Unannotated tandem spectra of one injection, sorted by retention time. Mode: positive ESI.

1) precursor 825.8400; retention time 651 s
474.949 = 18%
430.912 = 41%
420.880 = 37%
379.908 = 24%
362.923 = 27%
352.889 = 24%
336.944 = 18%
294.935 = 26%
226.950 = 100%
158.960 = 19%

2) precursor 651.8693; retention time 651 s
648.417 = 13%
379.249 = 14%
362.929 = 13%
294.944 = 18%
265.965 = 20%
243.942 = 26%
242.940 = 12%
227.956 = 12%
226.950 = 100%
158.965 = 21%

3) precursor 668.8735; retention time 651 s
634.868 = 20%
599.347 = 15%
566.888 = 40%
498.884 = 37%
430.916 = 45%
362.931 = 66%
294.933 = 26%
242.931 = 16%
226.951 = 100%
158.960 = 24%

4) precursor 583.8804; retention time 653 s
499.799 = 17%
277.213 = 20%
265.962 = 23%
243.947 = 30%
242.924 = 19%
227.952 = 19%
226.950 = 100%
158.965 = 58%
135.000 = 16%
107.967 = 31%

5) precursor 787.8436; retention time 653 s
514.904 = 21%
472.895 = 20%
469.919 = 22%
447.903 = 24%
430.915 = 28%
362.931 = 20%
294.936 = 24%
243.943 = 22%
226.951 = 100%
219.171 = 20%

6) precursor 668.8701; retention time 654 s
611.173 = 13%
566.941 = 16%
498.951 = 21%
430.956 = 70%
363.959 = 20%
362.964 = 50%
310.938 = 13%
294.965 = 22%
227.972 = 16%
226.971 = 100%

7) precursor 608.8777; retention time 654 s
579.955 = 19%
543.487 = 36%
404.952 = 84%
383.357 = 17%
336.958 = 100%
265.985 = 44%
244.952 = 16%
226.973 = 53%
200.972 = 74%
200.879 = 17%

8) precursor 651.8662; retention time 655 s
447.942 = 14%
446.932 = 15%
430.952 = 14%
294.970 = 15%
265.990 = 22%
243.963 = 36%
226.974 = 100%
204.162 = 15%
200.968 = 30%
158.980 = 20%

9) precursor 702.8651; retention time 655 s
430.992 = 14%
362.993 = 25%
294.994 = 21%
227.997 = 8%
226.993 = 100%
158.993 = 12%

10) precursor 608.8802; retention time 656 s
543.522 = 23%
447.991 = 20%
419.391 = 20%
404.988 = 39%
363.004 = 27%
336.988 = 100%
266.009 = 24%
226.992 = 65%
200.986 = 72%
158.993 = 32%

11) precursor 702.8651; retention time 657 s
430.989 = 19%
362.989 = 34%
294.988 = 10%
226.991 = 100%
158.991 = 18%

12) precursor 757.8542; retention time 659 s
566.930 = 34%
540.901 = 18%
498.945 = 19%
488.939 = 28%
488.902 = 24%
420.916 = 20%
404.942 = 25%
362.955 = 32%
226.970 = 100%
130.003 = 18%

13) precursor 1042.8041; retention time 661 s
770.857 = 30%
702.869 = 37%
635.856 = 15%
634.875 = 58%
566.893 = 27%
498.904 = 27%
430.916 = 58%
362.929 = 25%
226.952 = 100%
158.969 = 13%

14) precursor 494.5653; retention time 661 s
494.566 = 100%
491.518 = 5%
386.144 = 5%
363.799 = 5%
348.978 = 5%
271.316 = 6%
242.283 = 7%
238.116 = 8%
226.957 = 9%
158.963 = 5%

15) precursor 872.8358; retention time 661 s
828.799 = 19%
702.885 = 20%
566.887 = 36%
463.981 = 16%
430.911 = 51%
406.965 = 20%
362.979 = 22%
362.936 = 24%
226.951 = 100%
158.963 = 34%

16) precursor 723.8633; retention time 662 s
685.436 = 27%
676.868 = 27%
608.880 = 35%
498.910 = 26%
475.076 = 26%
430.914 = 41%
401.944 = 37%
362.923 = 36%
226.953 = 100%
158.965 = 27%

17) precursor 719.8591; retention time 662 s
443.932 = 15%
430.915 = 25%
362.919 = 27%
336.935 = 31%
318.287 = 15%
310.933 = 14%
265.965 = 29%
242.928 = 22%
226.952 = 100%
158.969 = 29%

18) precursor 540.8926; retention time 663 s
308.952 = 18%
265.965 = 20%
242.926 = 21%
226.950 = 69%
213.141 = 17%
200.954 = 100%
177.090 = 21%
175.953 = 22%
175.036 = 22%
158.963 = 17%

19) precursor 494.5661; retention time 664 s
494.565 = 100%
451.147 = 8%
428.235 = 7%
381.307 = 6%
364.248 = 5%
293.125 = 6%
242.291 = 7%
226.951 = 5%
216.929 = 6%
158.961 = 11%

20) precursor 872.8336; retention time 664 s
838.849 = 42%
771.894 = 18%
770.864 = 31%
702.840 = 17%
566.890 = 23%
498.907 = 22%
430.909 = 44%
362.926 = 29%
227.956 = 24%
226.948 = 100%

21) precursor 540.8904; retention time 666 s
431.101 = 11%
362.932 = 13%
336.931 = 22%
270.977 = 35%
265.964 = 17%
243.941 = 12%
226.957 = 53%
200.952 = 100%
158.963 = 17%
135.002 = 13%

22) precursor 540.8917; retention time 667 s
506.815 = 19%
352.180 = 17%
266.964 = 17%
226.954 = 37%
202.958 = 17%
200.953 = 100%
136.004 = 17%
134.024 = 18%
129.986 = 64%
107.967 = 16%

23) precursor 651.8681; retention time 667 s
649.341 = 21%
619.388 = 16%
527.013 = 19%
388.853 = 16%
381.293 = 16%
362.927 = 24%
243.944 = 36%
242.927 = 26%
226.954 = 100%
158.964 = 27%

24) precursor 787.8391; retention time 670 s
469.920 = 44%
447.902 = 27%
430.918 = 26%
362.929 = 78%
311.940 = 23%
294.935 = 34%
243.936 = 29%
226.953 = 100%
200.952 = 35%
135.007 = 23%

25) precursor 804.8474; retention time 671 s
702.859 = 17%
567.914 = 14%
551.440 = 15%
498.895 = 24%
476.190 = 15%
431.926 = 15%
430.915 = 27%
362.921 = 38%
228.957 = 16%
226.953 = 100%

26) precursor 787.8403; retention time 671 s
498.909 = 14%
472.906 = 12%
462.887 = 12%
447.891 = 18%
430.912 = 13%
380.909 = 17%
362.923 = 21%
242.925 = 13%
226.951 = 100%
158.971 = 12%

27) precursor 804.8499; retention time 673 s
703.892 = 15%
566.881 = 17%
498.898 = 14%
463.189 = 11%
430.915 = 31%
362.927 = 29%
303.169 = 11%
294.934 = 13%
226.952 = 100%
158.962 = 12%

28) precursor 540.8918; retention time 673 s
538.319 = 10%
282.279 = 11%
252.269 = 13%
226.954 = 25%
201.960 = 18%
200.952 = 100%
197.975 = 14%
132.984 = 10%
129.985 = 15%
107.963 = 10%

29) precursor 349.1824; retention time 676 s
349.183 = 100%
347.226 = 18%
346.944 = 11%
320.122 = 18%
305.209 = 16%
291.155 = 12%
287.117 = 13%
265.172 = 14%
227.036 = 17%
197.043 = 11%

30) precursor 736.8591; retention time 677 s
702.865 = 13%
634.869 = 12%
472.935 = 16%
430.914 = 18%
362.929 = 20%
352.888 = 11%
294.951 = 13%
227.953 = 13%
226.951 = 100%
158.966 = 18%

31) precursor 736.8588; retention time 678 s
702.865 = 37%
634.880 = 24%
566.878 = 27%
498.903 = 20%
465.926 = 15%
430.910 = 44%
362.922 = 55%
352.901 = 17%
226.951 = 100%
158.963 = 30%

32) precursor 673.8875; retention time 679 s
474.371 = 19%
430.916 = 29%
404.911 = 25%
401.938 = 28%
375.942 = 21%
336.924 = 36%
265.961 = 100%
226.950 = 73%
200.948 = 31%
158.962 = 20%

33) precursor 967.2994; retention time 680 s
831.317 = 28%
772.868 = 17%
628.373 = 43%
627.359 = 44%
625.852 = 17%
472.915 = 18%
430.918 = 35%
362.925 = 40%
294.945 = 18%
226.954 = 100%

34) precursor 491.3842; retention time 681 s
491.388 = 100%
489.320 = 16%
287.210 = 13%
230.932 = 12%
216.931 = 19%
200.954 = 14%
158.973 = 15%
158.954 = 14%
148.940 = 11%
135.005 = 12%

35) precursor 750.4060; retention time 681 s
712.385 = 35%
711.382 = 56%
710.477 = 10%
710.382 = 40%
709.386 = 100%
491.387 = 10%
270.980 = 8%
226.950 = 21%
158.967 = 16%
129.989 = 8%

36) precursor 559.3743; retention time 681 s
492.384 = 24%
491.441 = 19%
491.384 = 100%
358.137 = 18%
255.149 = 16%
228.961 = 16%
226.953 = 49%
218.921 = 32%
200.956 = 20%
158.963 = 40%

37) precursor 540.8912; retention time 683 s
265.958 = 34%
242.925 = 20%
226.948 = 45%
202.956 = 19%
200.952 = 100%
197.975 = 20%
158.967 = 22%
135.005 = 32%
130.008 = 21%
129.988 = 19%

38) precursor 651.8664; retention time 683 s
430.906 = 20%
362.927 = 28%
314.006 = 20%
313.900 = 16%
243.939 = 43%
242.927 = 21%
226.953 = 100%
216.920 = 15%
200.948 = 15%
182.897 = 15%

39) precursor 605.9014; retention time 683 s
604.308 = 16%
585.027 = 17%
540.380 = 17%
419.347 = 18%
295.008 = 15%
265.965 = 37%
228.950 = 17%
226.950 = 56%
200.952 = 100%
197.975 = 17%

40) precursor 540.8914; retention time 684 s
484.396 = 16%
409.305 = 21%
330.977 = 15%
255.053 = 15%
226.954 = 51%
201.133 = 16%
200.949 = 100%
158.961 = 46%
135.002 = 15%
129.987 = 46%

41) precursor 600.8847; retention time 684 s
599.338 = 11%
498.901 = 11%
431.919 = 15%
430.906 = 49%
363.915 = 13%
362.919 = 52%
294.935 = 15%
228.942 = 12%
226.951 = 100%
158.965 = 27%

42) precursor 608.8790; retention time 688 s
606.867 = 15%
605.399 = 20%
362.940 = 14%
336.933 = 20%
270.978 = 20%
269.011 = 15%
226.953 = 42%
200.952 = 100%
158.966 = 17%
129.988 = 14%

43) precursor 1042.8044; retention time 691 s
907.756 = 27%
893.322 = 18%
702.859 = 51%
634.883 = 49%
566.890 = 73%
498.908 = 48%
430.912 = 66%
362.927 = 57%
294.939 = 27%
226.951 = 100%

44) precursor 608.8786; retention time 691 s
483.846 = 14%
370.205 = 14%
336.922 = 14%
335.122 = 16%
270.966 = 16%
265.962 = 27%
226.951 = 58%
200.980 = 18%
200.951 = 100%
158.967 = 40%

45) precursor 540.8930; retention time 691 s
362.928 = 12%
336.917 = 12%
319.233 = 14%
266.968 = 14%
226.953 = 20%
218.921 = 11%
200.952 = 100%
197.975 = 13%
132.997 = 15%
129.987 = 37%

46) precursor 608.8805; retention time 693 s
336.931 = 36%
266.955 = 13%
265.961 = 16%
243.947 = 14%
235.129 = 13%
227.015 = 13%
226.949 = 42%
200.953 = 100%
197.980 = 29%
158.962 = 23%

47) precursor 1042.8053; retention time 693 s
838.843 = 26%
770.868 = 49%
702.869 = 61%
634.870 = 75%
566.886 = 100%
498.904 = 64%
430.914 = 42%
362.924 = 22%
226.953 = 70%
158.962 = 24%

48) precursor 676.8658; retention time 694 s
566.903 = 47%
472.900 = 38%
404.919 = 100%
368.011 = 29%
336.926 = 79%
265.960 = 83%
226.950 = 72%
200.951 = 31%
195.124 = 25%
158.969 = 55%

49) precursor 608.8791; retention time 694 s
372.161 = 9%
336.927 = 15%
270.980 = 17%
265.962 = 12%
226.950 = 50%
202.959 = 11%
200.952 = 100%
174.933 = 10%
158.961 = 10%
129.988 = 18%

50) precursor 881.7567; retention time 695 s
881.759 = 100%
608.881 = 23%
540.895 = 40%
472.906 = 31%
470.924 = 23%
430.913 = 29%
404.913 = 28%
336.927 = 39%
226.951 = 51%
158.965 = 33%

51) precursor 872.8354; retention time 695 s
838.860 = 26%
770.870 = 19%
666.844 = 19%
566.892 = 29%
498.906 = 23%
430.918 = 83%
362.934 = 35%
294.952 = 20%
227.968 = 24%
226.953 = 100%

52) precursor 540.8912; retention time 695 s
365.206 = 21%
363.095 = 16%
265.963 = 39%
226.951 = 48%
202.048 = 17%
200.953 = 100%
191.034 = 16%
162.941 = 15%
129.989 = 27%
120.990 = 21%

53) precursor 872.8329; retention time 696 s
838.826 = 26%
702.882 = 15%
702.848 = 17%
666.827 = 24%
634.847 = 20%
601.901 = 15%
430.920 = 38%
362.929 = 26%
226.952 = 100%
158.965 = 26%

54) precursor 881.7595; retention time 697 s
881.760 = 100%
540.882 = 12%
472.901 = 23%
430.920 = 26%
404.920 = 13%
401.933 = 19%
362.930 = 14%
294.933 = 16%
226.953 = 33%
200.959 = 11%

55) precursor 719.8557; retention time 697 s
430.911 = 24%
379.913 = 35%
363.004 = 16%
362.926 = 28%
310.908 = 16%
294.931 = 18%
226.954 = 100%
200.954 = 19%
177.048 = 17%
129.986 = 16%

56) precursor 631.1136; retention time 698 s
631.120 = 6%
362.931 = 26%
294.943 = 9%
227.955 = 5%
226.997 = 5%
226.953 = 100%
195.088 = 5%
179.104 = 5%
158.965 = 27%
130.991 = 5%

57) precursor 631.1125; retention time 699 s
631.113 = 9%
566.901 = 4%
430.918 = 5%
395.397 = 4%
362.926 = 12%
294.940 = 14%
227.954 = 5%
226.952 = 100%
158.963 = 34%
138.074 = 5%

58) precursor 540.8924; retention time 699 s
537.267 = 12%
455.345 = 13%
268.958 = 13%
267.065 = 14%
265.958 = 27%
226.952 = 25%
200.953 = 100%
158.962 = 19%
135.002 = 17%
129.984 = 20%

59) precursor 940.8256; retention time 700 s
888.277 = 23%
718.876 = 20%
702.865 = 24%
566.904 = 30%
498.899 = 55%
430.911 = 76%
364.944 = 20%
362.927 = 30%
226.947 = 100%
158.970 = 22%

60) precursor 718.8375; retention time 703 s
430.910 = 24%
401.944 = 27%
378.906 = 28%
375.958 = 43%
375.927 = 18%
345.984 = 25%
342.303 = 19%
243.940 = 21%
242.922 = 43%
226.950 = 100%

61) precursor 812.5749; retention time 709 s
537.904 = 5%
430.923 = 6%
404.914 = 9%
401.942 = 6%
362.928 = 15%
336.930 = 7%
265.968 = 6%
226.952 = 13%
151.131 = 14%
150.129 = 100%

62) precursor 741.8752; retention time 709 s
685.433 = 16%
634.885 = 26%
404.918 = 25%
401.944 = 16%
378.907 = 26%
336.931 = 33%
265.963 = 100%
226.953 = 69%
200.955 = 42%
158.963 = 17%

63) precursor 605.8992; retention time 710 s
385.178 = 20%
362.928 = 18%
343.220 = 19%
336.927 = 32%
335.054 = 22%
265.963 = 50%
226.954 = 68%
200.953 = 100%
158.968 = 27%
129.986 = 27%

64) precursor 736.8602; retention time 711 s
702.862 = 17%
568.901 = 13%
566.890 = 33%
498.907 = 19%
437.920 = 19%
430.918 = 47%
362.932 = 42%
294.940 = 17%
226.953 = 100%
161.016 = 14%

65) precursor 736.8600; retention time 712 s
566.899 = 31%
498.899 = 45%
431.925 = 17%
430.918 = 36%
379.923 = 16%
378.912 = 15%
362.931 = 54%
294.944 = 26%
226.954 = 100%
158.965 = 31%

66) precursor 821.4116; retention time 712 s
703.453 = 12%
687.453 = 39%
686.440 = 59%
685.437 = 100%
430.937 = 11%
352.907 = 19%
345.976 = 17%
226.955 = 28%
161.110 = 12%
157.173 = 11%

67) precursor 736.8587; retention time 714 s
634.883 = 15%
598.850 = 11%
566.892 = 28%
556.849 = 11%
465.214 = 11%
430.914 = 18%
362.930 = 66%
294.944 = 19%
226.953 = 100%
158.967 = 15%

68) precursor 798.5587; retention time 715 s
608.891 = 13%
598.933 = 12%
500.929 = 14%
498.919 = 16%
488.874 = 19%
362.926 = 23%
354.882 = 13%
226.956 = 42%
137.119 = 16%
136.113 = 100%

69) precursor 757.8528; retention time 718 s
754.421 = 20%
498.909 = 25%
488.881 = 26%
469.918 = 23%
430.920 = 27%
362.927 = 25%
294.969 = 20%
265.971 = 21%
226.953 = 100%
158.960 = 25%

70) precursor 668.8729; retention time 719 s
634.865 = 13%
567.884 = 12%
566.895 = 18%
498.900 = 11%
432.920 = 11%
430.917 = 44%
362.930 = 41%
226.951 = 100%
158.966 = 27%
59.046 = 11%

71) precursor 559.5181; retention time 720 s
559.520 = 100%
557.821 = 6%
557.530 = 5%
239.127 = 6%
226.957 = 14%
216.921 = 5%
202.961 = 5%
158.968 = 5%
149.020 = 5%
140.957 = 5%

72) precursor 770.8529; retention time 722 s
634.873 = 5%
566.904 = 5%
498.904 = 12%
430.916 = 31%
363.944 = 5%
362.929 = 48%
294.941 = 16%
227.956 = 4%
226.953 = 100%
158.963 = 13%

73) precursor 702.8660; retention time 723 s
430.915 = 18%
362.929 = 37%
294.942 = 17%
227.959 = 6%
226.952 = 100%
158.964 = 14%

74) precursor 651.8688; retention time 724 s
540.884 = 15%
430.921 = 30%
255.980 = 18%
244.935 = 15%
243.944 = 75%
242.923 = 16%
226.952 = 100%
159.045 = 14%
158.964 = 67%
129.985 = 17%

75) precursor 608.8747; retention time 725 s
498.901 = 49%
430.920 = 79%
404.917 = 43%
362.930 = 36%
336.930 = 89%
265.961 = 30%
226.952 = 100%
200.954 = 73%
197.970 = 34%
106.950 = 37%

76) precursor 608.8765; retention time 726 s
527.625 = 22%
472.911 = 23%
446.884 = 21%
404.918 = 69%
336.932 = 100%
266.970 = 31%
265.961 = 34%
227.958 = 34%
226.954 = 48%
200.955 = 34%

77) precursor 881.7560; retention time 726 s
881.762 = 100%
583.895 = 19%
540.894 = 18%
472.898 = 60%
470.927 = 22%
362.930 = 18%
359.186 = 20%
279.984 = 21%
226.951 = 85%
158.965 = 18%

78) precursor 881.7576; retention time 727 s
881.751 = 100%
540.896 = 41%
472.900 = 41%
430.908 = 28%
362.928 = 43%
270.972 = 31%
265.970 = 19%
226.948 = 71%
217.106 = 23%
158.966 = 21%

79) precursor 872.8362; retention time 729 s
634.880 = 27%
566.881 = 38%
498.900 = 38%
430.921 = 48%
363.933 = 25%
362.941 = 53%
294.944 = 21%
227.948 = 26%
226.955 = 100%
158.965 = 31%

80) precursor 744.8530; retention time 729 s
541.919 = 32%
540.892 = 49%
472.910 = 42%
469.930 = 55%
430.919 = 67%
401.940 = 34%
362.927 = 33%
265.963 = 40%
226.953 = 100%
200.953 = 54%

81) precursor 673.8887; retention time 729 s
670.453 = 16%
375.927 = 17%
362.932 = 17%
336.931 = 20%
265.965 = 100%
239.965 = 15%
226.956 = 64%
200.953 = 67%
158.966 = 25%
129.985 = 14%

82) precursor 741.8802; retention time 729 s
430.924 = 57%
404.920 = 20%
401.939 = 29%
362.928 = 27%
336.931 = 78%
333.948 = 29%
265.964 = 41%
226.955 = 100%
200.953 = 66%
158.966 = 35%

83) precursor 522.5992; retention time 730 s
522.602 = 100%
520.594 = 12%
461.289 = 13%
385.186 = 15%
298.920 = 21%
279.199 = 15%
276.936 = 12%
226.960 = 22%
175.954 = 13%
158.967 = 14%

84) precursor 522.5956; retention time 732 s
522.598 = 100%
518.187 = 8%
433.237 = 6%
413.270 = 7%
321.028 = 6%
227.955 = 9%
226.959 = 8%
216.905 = 6%
179.068 = 6%
158.966 = 12%

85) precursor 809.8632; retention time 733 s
692.847 = 28%
608.877 = 29%
515.904 = 28%
472.897 = 36%
430.912 = 32%
401.942 = 33%
265.962 = 32%
226.954 = 100%
200.957 = 40%
150.131 = 56%

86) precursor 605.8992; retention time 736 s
434.342 = 18%
323.188 = 18%
294.933 = 19%
268.948 = 18%
265.964 = 29%
226.949 = 70%
200.951 = 100%
197.973 = 22%
158.968 = 40%
129.985 = 28%

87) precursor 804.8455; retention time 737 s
702.870 = 18%
634.888 = 15%
566.893 = 32%
498.900 = 64%
431.922 = 22%
430.916 = 58%
395.908 = 13%
362.927 = 60%
226.952 = 100%
158.965 = 13%

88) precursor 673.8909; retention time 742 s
447.893 = 16%
430.922 = 15%
404.918 = 16%
362.932 = 32%
336.923 = 59%
268.972 = 28%
265.963 = 58%
226.950 = 100%
200.953 = 33%
129.988 = 25%

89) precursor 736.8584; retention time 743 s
634.870 = 19%
566.887 = 34%
498.897 = 21%
431.914 = 24%
430.911 = 54%
362.926 = 71%
294.938 = 31%
243.943 = 16%
226.951 = 100%
158.964 = 41%

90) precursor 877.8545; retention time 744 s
702.840 = 27%
676.864 = 22%
608.892 = 26%
472.908 = 52%
469.922 = 36%
430.924 = 37%
362.927 = 71%
336.932 = 28%
265.955 = 44%
226.951 = 100%

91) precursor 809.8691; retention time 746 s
650.851 = 34%
430.916 = 35%
404.903 = 40%
401.926 = 34%
362.930 = 57%
334.957 = 38%
265.960 = 57%
226.954 = 100%
158.961 = 42%
150.127 = 67%

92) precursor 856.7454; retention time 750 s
856.756 = 44%
702.877 = 28%
582.894 = 37%
447.904 = 47%
446.918 = 29%
378.922 = 29%
242.921 = 28%
227.955 = 28%
226.953 = 100%
158.966 = 29%

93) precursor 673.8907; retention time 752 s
437.191 = 23%
404.923 = 19%
372.845 = 18%
362.934 = 30%
336.931 = 84%
330.251 = 27%
265.964 = 91%
226.952 = 100%
200.951 = 62%
158.961 = 30%

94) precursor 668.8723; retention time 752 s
566.885 = 32%
498.898 = 25%
430.917 = 68%
423.144 = 12%
394.883 = 18%
363.920 = 17%
362.929 = 62%
294.941 = 25%
226.952 = 100%
158.966 = 28%

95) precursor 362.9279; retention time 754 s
361.277 = 15%
361.224 = 14%
361.167 = 18%
319.209 = 13%
269.988 = 14%
242.049 = 14%
231.067 = 16%
226.955 = 41%
158.964 = 100%
90.974 = 47%

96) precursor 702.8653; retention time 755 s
430.915 = 9%
362.929 = 38%
294.940 = 17%
226.953 = 100%
158.964 = 9%

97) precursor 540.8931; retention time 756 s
411.214 = 20%
362.939 = 17%
331.884 = 16%
265.958 = 32%
226.948 = 57%
200.954 = 100%
197.989 = 20%
193.083 = 16%
158.966 = 54%
129.986 = 40%

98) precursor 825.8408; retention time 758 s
692.834 = 20%
676.856 = 16%
643.155 = 16%
488.015 = 21%
430.922 = 16%
404.914 = 22%
362.933 = 27%
265.966 = 30%
226.952 = 100%
158.968 = 21%

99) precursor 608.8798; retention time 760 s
474.953 = 24%
472.907 = 17%
430.920 = 23%
404.915 = 20%
362.933 = 26%
336.933 = 29%
270.978 = 26%
265.963 = 17%
226.952 = 100%
200.955 = 62%

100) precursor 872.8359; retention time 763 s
838.835 = 24%
770.841 = 20%
702.865 = 18%
688.559 = 14%
681.849 = 19%
634.870 = 15%
430.912 = 45%
362.927 = 58%
338.918 = 19%
226.952 = 100%

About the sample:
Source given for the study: Scleractinia
Instrument: maXis
Preparation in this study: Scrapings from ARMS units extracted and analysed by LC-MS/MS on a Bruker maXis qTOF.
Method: maXis qTOF LC-MS
Material: ARMS unit scrapings
Setting: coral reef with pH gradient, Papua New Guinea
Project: Papua New Guinea pH gradient ARMS
Keywords: marine, coral, ARMS
